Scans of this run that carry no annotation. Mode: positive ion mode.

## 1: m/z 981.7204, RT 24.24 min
981.720 / 999

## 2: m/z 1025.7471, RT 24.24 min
1025.747 / 999

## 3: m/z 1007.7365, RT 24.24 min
1005.724 / 37 | 1007.737 / 999

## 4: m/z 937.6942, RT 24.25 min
937.695 / 999

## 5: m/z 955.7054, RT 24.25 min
307.265 / 42 | 309.279 / 50 | 955.705 / 999

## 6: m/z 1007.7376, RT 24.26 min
1005.721 / 18 | 1007.738 / 999

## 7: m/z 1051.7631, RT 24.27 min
769.507 / 20 | 771.523 / 20 | 772.523 / 11 | 1049.744 / 11 | 1051.763 / 999

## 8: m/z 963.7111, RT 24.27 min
961.686 / 18 | 963.710 / 999

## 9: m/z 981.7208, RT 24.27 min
979.685 / 22 | 981.721 / 999

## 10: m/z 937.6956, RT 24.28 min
937.695 / 999

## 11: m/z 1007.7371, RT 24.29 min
725.482 / 8 | 727.493 / 8 | 1005.720 / 6 | 1007.737 / 999

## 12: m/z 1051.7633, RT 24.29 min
769.508 / 17 | 770.513 / 6 | 771.523 / 19 | 772.530 / 7 | 841.533 / 5 | 843.543 / 6 | 1049.754 / 5 | 1051.764 / 999

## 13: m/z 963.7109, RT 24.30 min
961.699 / 7 | 963.712 / 999

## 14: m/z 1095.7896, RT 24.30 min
813.538 / 27 | 814.539 / 12 | 815.549 / 35 | 816.554 / 18 | 886.561 / 8 | 887.575 / 9 | 1095.791 / 999

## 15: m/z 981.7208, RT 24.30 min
979.686 / 80 | 981.724 / 999

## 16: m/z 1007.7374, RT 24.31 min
725.481 / 6 | 727.496 / 6 | 1007.737 / 999

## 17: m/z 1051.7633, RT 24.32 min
769.506 / 23 | 770.515 / 6 | 771.525 / 21 | 772.528 / 8 | 841.526 / 7 | 1051.764 / 999

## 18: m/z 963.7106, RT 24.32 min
963.711 / 999

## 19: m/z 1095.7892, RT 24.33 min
813.534 / 24 | 814.539 / 10 | 815.546 / 31 | 816.552 / 14 | 885.557 / 6 | 1095.790 / 999

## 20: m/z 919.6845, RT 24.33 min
917.669 / 10 | 919.684 / 999

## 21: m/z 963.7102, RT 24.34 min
681.456 / 5 | 963.711 / 999

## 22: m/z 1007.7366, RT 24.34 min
725.481 / 8 | 727.495 / 9 | 1007.736 / 999

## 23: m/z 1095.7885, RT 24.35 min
533.293 / 5 | 813.533 / 29 | 814.538 / 13 | 815.548 / 32 | 816.550 / 16 | 885.556 / 8 | 887.574 / 6 | 1095.789 / 999

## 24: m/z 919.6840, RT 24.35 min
917.661 / 6 | 919.684 / 999

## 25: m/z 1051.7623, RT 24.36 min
769.507 / 16 | 770.510 / 7 | 771.519 / 16 | 772.523 / 7 | 843.539 / 6 | 1051.762 / 999

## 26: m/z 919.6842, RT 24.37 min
919.684 / 999

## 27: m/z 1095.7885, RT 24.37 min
533.296 / 9 | 813.534 / 28 | 814.539 / 11 | 815.548 / 33 | 816.554 / 17 | 885.559 / 9 | 899.574 / 7 | 1095.790 / 999

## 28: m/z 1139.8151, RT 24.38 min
857.561 / 37 | 858.562 / 18 | 859.574 / 44 | 860.577 / 22 | 929.581 / 8 | 931.598 / 12 | 1139.815 / 999

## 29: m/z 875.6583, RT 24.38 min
90.977 / 17 | 809.668 / 46 | 810.669 / 21 | 875.659 / 999

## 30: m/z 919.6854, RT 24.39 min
919.685 / 999

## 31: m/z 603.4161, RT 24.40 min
226.952 / 16 | 265.963 / 26 | 603.417 / 999

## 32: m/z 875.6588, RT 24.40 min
226.951 / 10 | 809.666 / 45 | 810.671 / 22 | 875.658 / 999

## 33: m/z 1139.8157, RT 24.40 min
857.559 / 32 | 858.561 / 17 | 859.573 / 43 | 860.582 / 25 | 1139.816 / 999

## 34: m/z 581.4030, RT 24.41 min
581.403 / 999

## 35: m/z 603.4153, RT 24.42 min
226.953 / 12 | 265.963 / 12 | 603.416 / 999

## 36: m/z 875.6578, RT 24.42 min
226.950 / 9 | 809.664 / 25 | 810.669 / 21 | 875.657 / 999

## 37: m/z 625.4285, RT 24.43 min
624.419 / 27 | 624.451 / 18 | 624.923 / 23 | 625.428 / 999 | 625.536 / 35

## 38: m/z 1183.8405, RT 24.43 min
901.586 / 51 | 902.590 / 24 | 903.599 / 48 | 904.608 / 18 | 1183.839 / 999

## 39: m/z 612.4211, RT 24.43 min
581.402 / 52 | 612.421 / 999

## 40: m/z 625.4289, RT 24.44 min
309.278 / 7 | 590.411 / 5 | 625.429 / 999

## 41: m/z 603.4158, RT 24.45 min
265.962 / 9 | 603.416 / 999

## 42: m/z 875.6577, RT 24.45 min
226.952 / 10 | 809.666 / 40 | 810.667 / 22 | 875.657 / 999

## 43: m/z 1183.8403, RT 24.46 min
901.585 / 43 | 902.592 / 25 | 903.600 / 60 | 904.605 / 39 | 1183.841 / 999

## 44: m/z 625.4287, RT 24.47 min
307.264 / 6 | 309.279 / 11 | 625.429 / 999

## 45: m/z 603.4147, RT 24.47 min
226.951 / 10 | 265.962 / 15 | 603.416 / 999

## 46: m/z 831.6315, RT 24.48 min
226.951 / 40 | 625.430 / 24 | 831.632 / 999

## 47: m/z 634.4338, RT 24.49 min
90.977 / 37 | 226.952 / 110 | 309.280 / 19 | 362.928 / 26 | 603.413 / 65 | 603.918 / 36 | 634.434 / 999

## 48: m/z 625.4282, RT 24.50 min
307.263 / 9 | 309.280 / 11 | 625.429 / 999

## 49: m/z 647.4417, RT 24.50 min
307.265 / 18 | 309.279 / 13 | 612.420 / 21 | 612.922 / 12 | 647.442 / 999

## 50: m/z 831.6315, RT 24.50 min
226.952 / 34 | 625.431 / 23 | 831.631 / 999

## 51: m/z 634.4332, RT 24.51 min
90.977 / 55 | 226.951 / 122 | 294.939 / 18 | 362.927 / 34 | 603.415 / 43 | 603.918 / 18 | 634.434 / 999

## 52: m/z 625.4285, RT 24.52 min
307.264 / 8 | 309.279 / 10 | 625.429 / 999

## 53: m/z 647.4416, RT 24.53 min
307.265 / 14 | 308.266 / 7 | 309.279 / 17 | 612.422 / 6 | 647.442 / 999

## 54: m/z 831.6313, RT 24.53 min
226.952 / 29 | 831.632 / 999

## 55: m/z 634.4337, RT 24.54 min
90.976 / 39 | 158.964 / 15 | 226.952 / 102 | 362.926 / 28 | 603.919 / 15 | 634.434 / 999

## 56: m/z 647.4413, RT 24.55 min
81.070 / 5 | 307.264 / 17 | 309.279 / 22 | 310.283 / 8 | 647.442 / 999

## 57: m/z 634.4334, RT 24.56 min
90.977 / 35 | 226.952 / 86 | 309.278 / 14 | 362.927 / 18 | 603.414 / 13 | 634.434 / 999

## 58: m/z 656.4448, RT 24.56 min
281.249 / 27 | 625.430 / 204 | 625.931 / 73 | 626.432 / 31 | 656.447 / 999

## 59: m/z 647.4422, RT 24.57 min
307.264 / 21 | 308.266 / 7 | 309.280 / 24 | 310.283 / 9 | 647.442 / 999

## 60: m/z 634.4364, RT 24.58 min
90.977 / 28 | 158.964 / 12 | 226.952 / 60 | 283.263 / 13 | 362.927 / 18 | 634.435 / 999

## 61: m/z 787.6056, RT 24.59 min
787.605 / 999

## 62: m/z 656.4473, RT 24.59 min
309.281 / 23 | 625.429 / 102 | 625.931 / 49 | 656.448 / 999

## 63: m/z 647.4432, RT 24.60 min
307.264 / 20 | 308.268 / 6 | 309.279 / 29 | 310.283 / 10 | 647.443 / 999

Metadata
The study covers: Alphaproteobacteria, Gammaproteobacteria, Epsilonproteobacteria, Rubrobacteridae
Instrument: maXis
Extract: acetone extract of biomass
Material: bacterial cells
Method: C18 reversed phase, positive ESI, maXis QToF
Title: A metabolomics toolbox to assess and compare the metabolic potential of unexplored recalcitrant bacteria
